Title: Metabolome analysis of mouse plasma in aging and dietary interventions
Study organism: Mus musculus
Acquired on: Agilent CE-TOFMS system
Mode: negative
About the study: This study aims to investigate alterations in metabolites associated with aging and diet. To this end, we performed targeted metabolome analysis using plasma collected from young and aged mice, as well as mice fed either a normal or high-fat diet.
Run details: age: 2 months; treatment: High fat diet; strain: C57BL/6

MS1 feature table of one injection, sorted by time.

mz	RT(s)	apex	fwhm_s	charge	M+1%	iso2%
60.677	6	3.4e3	7	-	-	-
59.959	7	7.4e3	6	-	-	-
60.754	7	3.1e3	7	-	-	-
106.025	7	2.4e3	11	-	-	-
683.010	7	1.8e3	287	-	-	-
120.472	8	3.9e3	6	-	-	-
60.654	8	3.5e3	3	-	-	-
61.801	8	1.4e3	5	-	-	-
60.292	9	5.5e3	4	-	-	-
92.268	9	3.2e3	6	-	-	-
118.621	9	1.9e3	5	-	-	-
120.855	10	2.6e3	5	-	-	-
121.509	10	1.6e3	6	-	-	-
117.957	10	1.5e3	7	-	-	-
61.947	10	1.4e3	5	-	-	-
91.004	11	7.4e3	439	-	-	-
194.983	11	2.4e3	5	-	-	-
118.856	11	1.6e3	5	-	-	-
58.878	12	3.9e3	5	-	-	-
121.534	13	1.7e3	6	-	-	-
60.166	13	7.0e3	9	-	-	-
94.992	13	1.5e3	7	-	-	-
120.459	14	4.1e3	5	-	-	-
121.849	14	1.3e3	7	-	-	-
120.203	15	7.2e3	9	-	-	-
61.883	16	1.5e3	8	-	-	-
59.959	16	7.3e3	5	-	-	-
60.148	16	7.1e3	5	-	-	-
92.615	16	1.5e3	9	-	-	-
59.940	17	7.7e3	4	-	-	-
118.964	17	1.8e3	7	-	-	-
118.755	17	1.7e3	5	-	-	-
61.194	18	2.3e3	9	-	-	-
61.527	18	1.8e3	7	-	-	-
60.713	18	3.3e3	13	-	-	-
121.278	18	2.2e3	13	-	-	-
61.920	18	1.3e3	7	-	-	-
121.367	19	2.0e3	5	-	-	-
124.036	20	3.6e3	9	-	-	-
60.890	20	2.9e3	8	-	-	-
134.043	20	2.6e3	65	-	-	-
121.470	20	1.9e3	5	-	-	-
120.383	21	4.7e3	13	-	-	-
123.988	21	2.9e3	27	-	-	-
106.025	21	2.3e3	17	-	-	-
61.440	21	1.8e3	5	-	-	-
61.262	22	2.3e3	7	-	-	-
61.235	22	2.3e3	5	-	-	-
118.451	22	1.9e3	7	-	-	-
121.662	22	1.6e3	7	-	-	-
65.998	22	1.4e3	25	-	-	-
94.995	22	1.4e3	9	-	-	-
119.923	23	7.2e3	4	-	-	-
60.826	23	2.8e3	7	-	-	-
120.785	24	2.9e3	5	-	-	-
121.624	24	1.6e3	13	-	-	-
60.899	24	2.5e3	6	-	-	-
61.436	25	2.0e3	7	-	-	-
118.590	26	1.7e3	4	-	-	-
121.701	26	1.5e3	6	-	-	-
77.996	28	5.1e3	492	-	-	-
120.593	28	3.4e3	5	-	-	-
60.590	28	3.8e3	6	-	-	-
58.503	29	2.5e3	5	-	-	-
118.933	29	1.8e3	7	-	-	-
118.964	29	1.6e3	5	-	-	-
92.671	30	1.4e3	5	-	-	-
61.911	30	1.4e3	11	-	-	-
58.941	30	4.5e3	5	-	-	-
120.676	30	3.3e3	7	-	-	-
62.154	30	1.3e3	5	-	-	-
60.935	31	2.6e3	7	-	-	-
61.258	31	2.2e3	9	-	-	-
61.792	31	1.4e3	7	-	-	-
60.804	32	3.0e3	6	-	-	-
60.953	32	2.5e3	5	-	-	-
60.166	33	6.9e3	9	-	-	-
60.563	33	3.7e3	4	-	-	-
118.958	33	1.8e3	5	-	-	-
94.992	33	1.6e3	9	-	-	-
61.390	34	1.8e3	7	-	-	-
118.122	34	1.8e3	3	-	-	-
93.086	34	1.3e3	5	-	-	-
61.436	34	1.9e3	7	-	-	-
61.847	34	1.3e3	4	-	-	-
58.811	35	4.2e3	6	-	-	-
92.313	35	3.2e3	3	-	-	-
73.030	35	1.4e3	62	-	-	-
58.695	36	4.1e3	7	-	-	-
118.927	36	1.8e3	11	-	-	-
118.299	36	1.9e3	5	-	-	-
118.888	38	1.6e3	6	-	-	-
60.382	38	4.9e3	4	-	-	-
122.036	38	2.7e3	7	-	-	-
118.147	38	1.9e3	3	-	-	-
118.450	38	1.9e3	3	-	-	-
61.755	38	1.4e3	6	-	-	-
62.089	38	1.3e3	9	-	-	-
60.491	39	4.0e3	4	-	-	-
61.249	39	2.4e3	10	-	-	-
118.172	39	1.9e3	3	-	-	-
92.447	40	2.4e3	6	-	-	-
61.536	40	1.6e3	5	-	-	-
106.021	40	2.3e3	9	-	-	-
121.611	40	1.6e3	4	-	-	-
60.184	41	6.6e3	10	-	-	-
92.162	41	6.1e3	6	-	-	-
58.976	41	4.2e3	7	-	-	-
92.335	41	3.4e3	13	-	-	-
117.965	41	1.5e3	5	-	-	-
58.624	42	3.5e3	7	-	-	-
61.094	42	2.9e3	5	-	-	-
89.024	42	1.4e3	33	-	-	-
120.938	42	2.4e3	5	-	-	-
66.002	42	1.4e3	5	-	-	-
120.172	43	7.5e3	6	-	-	-
120.210	43	6.0e3	5	-	-	-
58.784	44	4.3e3	5	-	-	-
61.089	44	2.9e3	4	-	-	-
121.201	44	2.4e3	5	-	-	-
92.677	44	1.4e3	7	-	-	-
120.753	44	2.9e3	7	-	-	-
118.933	44	1.7e3	9	-	-	-
60.166	45	6.8e3	12	-	-	-
92.481	45	2.1e3	5	-	-	-
118.211	45	2.0e3	7	-	-	-
60.718	46	2.9e3	6	-	-	-
121.304	46	2.2e3	3	-	-	-
118.831	46	1.9e3	7	-	-	-
118.565	46	1.7e3	3	-	-	-
60.215	47	6.1e3	4	-	-	-
58.909	47	4.0e3	6	-	-	-
60.940	47	2.5e3	8	-	-	-
94.996	47	1.6e3	9	-	-	-
58.545	48	3.0e3	7	-	-	-
118.958	48	1.7e3	9	-	-	-
121.355	48	2.1e3	7	-	-	-
58.967	49	4.3e3	4	-	-	-
92.268	49	3.7e3	9	-	-	-
60.613	50	3.5e3	3	-	-	-
194.988	50	2.3e3	20	-	-	-
121.855	50	1.5e3	3	-	-	-
123.988	51	2.5e3	13	-	-	-
59.950	52	7.5e3	5	-	-	-
61.947	52	1.4e3	4	-	-	-
119.936	52	7.2e3	8	-	-	-
124.039	52	3.7e3	7	-	-	-
60.935	53	2.5e3	5	-	-	-
118.856	53	1.6e3	5	-	-	-
58.941	55	4.5e3	15	-	-	-
122.036	55	2.5e3	5	-	-	-
118.255	55	2.0e3	6	-	-	-
118.463	55	1.9e3	16	-	-	-
91.036	56	2.7e3	5	-	-	-
92.291	56	3.6e3	3	-	-	-
60.745	56	3.0e3	5	-	-	-
124.036	58	3.6e3	8	-	-	-
120.881	58	2.6e3	8	-	-	-
118.831	58	1.5e3	6	-	-	-
120.651	59	3.2e3	6	-	-	-
61.094	59	3.0e3	11	-	-	-
121.432	59	1.9e3	3	-	-	-
60.166	60	6.8e3	25	-	-	-
60.401	60	4.6e3	5	-	-	-
60.690	60	3.2e3	8	-	-	-
60.817	60	2.8e3	4	-	-	-
61.600	60	1.6e3	7	-	-	-
118.818	60	1.6e3	5	-	-	-
61.865	60	1.3e3	5	-	-	-
60.645	61	3.3e3	7	-	-	-
123.993	61	2.5e3	27	-	-	-
94.991	61	1.7e3	4	-	-	-
61.838	62	1.4e3	6	-	-	-
92.190	64	5.2e3	7	-	-	-
62.066	64	1.5e3	6	-	-	-
194.989	64	2.3e3	9	-	-	-
61.563	64	1.7e3	5	-	-	-
118.514	65	1.9e3	6	-	-	-
59.959	66	7.2e3	4	-	-	-
60.211	66	6.4e3	4	-	-	-
121.720	66	1.4e3	4	-	-	-
124.039	67	3.8e3	13	-	-	-
58.900	68	3.9e3	11	-	-	-
61.267	68	2.2e3	7	-	-	-
92.548	68	2.1e3	6	-	-	-
61.436	69	1.9e3	6	-	-	-
121.669	69	1.7e3	5	-	-	-
58.967	70	4.3e3	4	-	-	-
75.980	70	2.4e3	155	-	-	-
118.223	70	2.1e3	7	-	-	-
118.691	70	1.7e3	5	-	-	-
58.860	70	4.2e3	3	-	-	-
118.356	71	2.0e3	4	-	-	-
61.883	71	1.4e3	5	-	-	-
121.881	72	1.3e3	7	-	-	-
60.491	72	3.8e3	5	-	-	-
121.694	72	1.6e3	8	-	-	-
682.022	72	1.5e3	68	-	-	-
60.872	73	2.7e3	7	-	-	-
92.598	73	1.7e3	10	-	-	-
